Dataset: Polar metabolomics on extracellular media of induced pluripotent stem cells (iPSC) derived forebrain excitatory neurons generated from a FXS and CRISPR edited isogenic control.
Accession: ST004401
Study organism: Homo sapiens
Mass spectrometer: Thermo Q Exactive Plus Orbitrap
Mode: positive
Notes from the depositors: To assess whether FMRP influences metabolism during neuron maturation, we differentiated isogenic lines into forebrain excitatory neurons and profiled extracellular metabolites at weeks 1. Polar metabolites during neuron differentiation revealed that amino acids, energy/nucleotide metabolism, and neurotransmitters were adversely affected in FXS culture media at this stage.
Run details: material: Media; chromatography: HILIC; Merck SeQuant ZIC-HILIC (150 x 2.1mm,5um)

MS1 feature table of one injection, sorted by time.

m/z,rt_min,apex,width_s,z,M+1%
289.012,8.88,6.1e4,32,-,-
466.045,8.88,5.1e4,14,-,-
341.016,8.88,4.7e4,14,-,-
602.131,8.88,4.5e4,20,-,-
210.072,8.88,4.3e4,17,-,-
110.109,8.88,4.1e4,14,-,-
163.087,8.88,3.9e4,33,-,-
149.060,8.88,3.6e4,25,-,-
185.023,8.90,4.5e4,14,-,-
246.156,8.90,4.3e4,14,-,-
124.041,8.92,1.0e5,22,-,-
180.062,8.92,8.2e4,26,-,-
185.092,8.92,4.4e4,22,-,-
234.054,8.92,3.1e4,16,-,-
226.082,8.95,6.4e4,12,-,-
226.050,8.95,5.5e4,23,-,-
147.055,8.95,3.1e4,7,-,-
100.051,8.97,3.3e4,29,-,-
118.073,8.97,2.9e4,9,-,-
134.045,9.00,5.2e4,12,-,-
353.207,9.00,3.8e4,7,-,-
193.108,9.00,3.6e4,17,-,-
225.016,9.02,5.6e4,16,-,-
138.058,9.02,5.4e4,6,-,-
115.964,9.02,4.2e4,25,-,-
182.023,9.02,4.0e4,13,-,-
471.218,9.02,3.5e4,9,-,-
220.067,9.02,3.4e4,7,-,-
103.087,9.02,3.4e4,57,-,-
196.108,9.02,2.5e4,12,-,-
178.009,9.05,7.1e4,10,-,-
112.112,9.05,5.0e4,35,-,-
112.040,9.05,4.8e4,7,-,-
189.994,9.05,4.7e4,13,-,-
205.971,9.05,4.3e4,13,-,-
199.108,9.05,3.1e4,22,-,-
142.098,9.05,2.5e4,9,-,-
148.133,9.07,1.1e5,17,-,-
156.097,9.07,9.8e4,7,-,-
184.073,9.07,9.6e4,51,-,-
156.059,9.07,8.4e4,12,-,-
118.092,9.07,5.2e4,65,-,-
227.102,9.07,3.9e4,15,-,-
123.067,9.07,2.5e4,13,-,-
137.984,9.09,6.4e4,26,-,-
219.073,9.09,5.1e4,23,-,-
169.072,9.09,4.2e4,31,-,-
118.082,9.12,1.0e5,26,-,-
122.007,9.12,6.5e4,22,-,-
144.928,9.12,6.3e4,20,-,-
168.113,9.12,4.7e4,39,-,-
126.103,9.12,3.8e4,58,-,-
183.077,9.12,3.6e4,7,-,-
146.060,9.12,3.6e4,9,-,-
206.067,9.12,3.2e4,28,-,-
194.033,9.12,3.1e4,9,-,-
106.051,9.14,4.0e5,7,-,-
251.989,9.14,9.7e4,23,-,-
164.029,9.14,8.1e4,23,-,-
156.103,9.14,5.7e4,38,-,-
187.108,9.14,3.8e4,46,-,-
108.081,9.14,3.5e4,17,-,-
197.008,9.14,3.5e4,20,-,-
128.954,9.17,2.9e5,26,-,-
261.088,9.17,1.5e5,7,-,-
124.041,9.17,1.2e5,41,-,-
263.146,9.17,5.9e4,87,-,-
162.929,9.17,4.5e4,20,-,-
176.082,9.17,3.7e4,25,-,-
83.086,9.17,3.6e4,61,-,-
139.098,9.17,3.5e4,28,-,-
113.035,9.17,3.3e4,23,-,-
239.014,9.17,2.8e4,10,-,-
205.097,9.17,2.6e4,13,-,-
278.087,9.19,3.6e5,13,-,-
318.079,9.19,1.3e5,13,-,-
260.076,9.19,1.1e5,13,-,-
340.061,9.19,1.0e5,15,-,-
137.071,9.19,6.1e4,58,-,-
162.103,9.19,4.5e4,45,-,-
218.039,9.19,3.8e4,23,-,-
175.090,9.19,3.4e4,10,-,-
328.044,9.19,3.0e4,9,-,-
110.068,9.21,6.1e4,16,-,-
136.950,9.21,4.7e4,13,-,-
186.944,9.21,4.6e4,13,-,-
237.164,9.21,3.6e4,13,-,-
89.060,9.21,3.5e4,16,-,-
269.211,9.21,3.5e4,29,-,-
104.071,9.24,5.1e5,19,-,-
179.154,9.24,1.2e5,38,-,-
118.083,9.24,9.8e4,57,-,-
238.030,9.24,5.6e4,38,-,-
91.095,9.24,4.4e4,32,-,-
155.982,9.24,4.0e4,16,-,-
121.065,9.24,3.6e4,23,-,-
253.984,9.24,3.5e4,19,-,-
235.050,9.24,3.2e4,13,-,-
170.065,9.24,3.2e4,16,-,-
164.128,9.24,3.1e4,13,-,-
234.149,9.24,2.6e4,13,-,-
202.922,9.26,6.5e4,20,-,-
114.128,9.26,5.2e4,68,-,-
240.108,9.26,4.1e4,23,-,-
167.013,9.26,2.9e4,15,-,-
100.022,9.29,8.2e4,23,-,-
96.958,9.29,5.3e4,22,-,-
163.075,9.29,4.2e4,13,-,-
298.053,9.29,3.4e4,16,-,-
118.075,9.29,3.4e4,12,-,-
146.027,9.31,5.1e5,19,-,-
235.996,9.31,1.1e5,17,-,-
111.069,9.31,1.0e5,9,-,-
289.976,9.31,6.1e4,22,-,-
157.028,9.31,5.5e4,41,-,-
74.099,9.31,5.0e4,20,-,-
75.094,9.31,3.5e4,13,-,-
235.180,9.31,2.7e4,9,-,-
325.044,9.34,4.3e4,15,-,-
353.207,9.34,4.3e4,19,-,-
188.071,9.34,4.1e4,16,-,-
185.128,9.34,3.8e4,32,-,-
236.164,9.34,3.0e4,13,-,-
124.112,9.36,3.4e4,25,-,-
438.096,9.36,2.9e4,9,-,-
460.091,9.38,6.9e4,10,-,-
212.084,9.38,5.6e4,33,-,-
212.106,9.38,5.1e4,19,-,-
403.021,9.38,4.1e4,19,-,-
166.123,9.38,3.5e4,19,-,-
326.280,9.38,2.8e4,10,-,-
111.075,9.41,5.2e5,16,-,-
260.124,9.41,2.3e5,12,-,-
218.113,9.41,2.2e5,15,-,-
376.135,9.41,2.1e5,10,1,18
438.109,9.41,2.0e5,12,-,-
288.979,9.41,6.9e4,16,-,-
388.181,9.41,4.3e4,6,-,-
432.092,9.41,3.9e4,9,-,-
215.094,9.41,3.6e4,39,-,-
272.185,9.41,3.5e4,42,-,-
173.129,9.41,3.5e4,13,-,-
186.149,9.41,3.3e4,15,-,-
112.087,9.43,5.5e5,7,-,-
240.095,9.43,5.6e4,15,-,-
143.118,9.43,4.5e4,33,-,-
124.044,9.43,4.5e4,33,-,-
215.158,9.43,4.2e4,7,-,-
234.054,9.43,3.6e4,22,-,-
183.149,9.43,3.6e4,28,-,-
156.016,9.43,2.6e4,10,-,-
118.123,9.43,2.4e4,13,-,-
111.069,9.46,1.3e5,17,-,-
388.028,9.46,4.3e4,14,-,-
185.165,9.46,4.1e4,19,-,-
191.093,9.46,3.1e4,29,-,-
296.124,9.48,1.1e5,20,-,-
271.027,9.48,6.1e4,13,-,-
284.995,9.48,5.7e4,10,-,-
105.074,9.48,4.6e4,22,-,-
243.027,9.48,4.3e4,14,-,-
135.081,9.48,3.8e4,19,-,-
175.144,9.48,3.4e4,16,-,-
205.097,9.48,2.8e4,12,-,-
241.031,9.51,5.3e5,14,-,-
182.085,9.51,1.4e5,6,-,-
263.013,9.51,1.0e5,14,-,-
156.095,9.51,7.5e4,39,-,-
198.080,9.51,6.6e4,61,-,-
167.093,9.51,5.2e4,48,-,-
130.098,9.51,4.9e4,46,-,-
183.113,9.51,4.9e4,48,-,-
279.101,9.51,4.0e4,10,-,-
133.097,9.51,3.3e4,13,-,-
249.045,9.53,1.9e5,14,-,-
150.027,9.53,3.4e4,15,-,-
428.021,9.55,6.5e4,32,-,-
160.097,9.55,4.1e4,29,-,-
158.077,9.55,3.3e4,38,-,-
405.199,9.55,3.1e4,9,-,-
671.062,9.58,6.0e4,23,-,-
232.997,9.58,4.6e4,30,-,-
124.059,9.58,4.0e4,29,-,-
156.070,9.60,2.4e5,45,-,-
427.192,9.60,1.1e5,14,-,-
110.075,9.60,7.9e4,55,-,-
128.107,9.60,5.1e4,103,-,-
156.102,9.60,4.4e4,33,-,-
227.103,9.60,4.2e4,16,-,-
121.069,9.60,4.1e4,29,-,-
113.035,9.60,4.1e4,22,-,-
199.108,9.60,3.9e4,20,-,-
217.019,9.60,3.6e4,27,-,-
163.087,9.60,3.0e4,10,-,-
331.147,9.63,5.6e5,16,1,13
455.038,9.63,1.9e5,29,-,-
211.105,9.63,7.2e4,10,-,-
109.040,9.63,5.6e4,58,-,-
315.050,9.63,5.4e4,35,-,-
94.049,9.63,3.4e4,14,-,-
